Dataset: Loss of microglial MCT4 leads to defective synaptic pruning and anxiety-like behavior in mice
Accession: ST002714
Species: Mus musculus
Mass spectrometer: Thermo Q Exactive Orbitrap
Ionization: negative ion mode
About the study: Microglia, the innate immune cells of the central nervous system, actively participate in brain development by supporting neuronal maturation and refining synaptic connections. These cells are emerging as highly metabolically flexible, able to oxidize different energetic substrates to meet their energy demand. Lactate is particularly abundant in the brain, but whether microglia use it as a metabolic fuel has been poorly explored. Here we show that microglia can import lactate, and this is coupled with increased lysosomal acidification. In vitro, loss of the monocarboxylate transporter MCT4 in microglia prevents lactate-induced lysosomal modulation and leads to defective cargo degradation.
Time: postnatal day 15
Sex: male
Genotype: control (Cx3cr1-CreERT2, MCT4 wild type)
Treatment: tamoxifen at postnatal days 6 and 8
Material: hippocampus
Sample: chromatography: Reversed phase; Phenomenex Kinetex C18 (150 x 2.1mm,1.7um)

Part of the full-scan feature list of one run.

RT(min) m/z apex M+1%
0.79 652.925 1.4e4 -
0.79 526.954 1.1e4 -
0.79 598.954 9.0e4 -
0.79 485.003 5.9e4 -
0.79 243.075 4.8e4 -
0.79 568.964 4.6e4 -
0.79 582.980 4.5e4 -
0.79 666.941 3.5e4 -
0.79 668.899 2.9e4 -
0.79 556.885 2.7e4 -
0.79 722.849 2.5e4 -
0.79 720.891 2.4e4 -
0.79 736.863 2.2e4 -
0.79 794.907 2.2e4 -
0.79 378.961 2.1e4 -
0.79 752.837 2.0e4 -
0.79 476.937 2.0e4 -
0.79 708.833 1.9e4 -
0.79 567.006 1.9e4 -
0.79 778.933 1.7e4 -
0.79 600.952 1.6e4 -
0.79 488.958 1.5e4 -
0.79 650.967 1.3e4 -
0.79 97.976 1.2e4 -
0.79 146.023 1.2e4 -
0.80 614.928 1.0e5 16
0.80 682.915 5.7e4 -
0.80 696.931 5.1e4 -
0.80 712.905 4.4e4 -
0.80 654.862 3.4e4 -
0.80 680.957 2.8e4 -
0.80 308.979 2.7e4 -
0.80 572.918 2.7e4 -
0.80 780.892 2.5e4 -
0.80 632.902 2.2e4 -
0.80 804.853 2.0e4 -
0.80 764.918 1.9e4 -
0.80 113.992 1.8e4 -
0.80 766.876 1.7e4 -
0.80 810.881 1.4e4 -
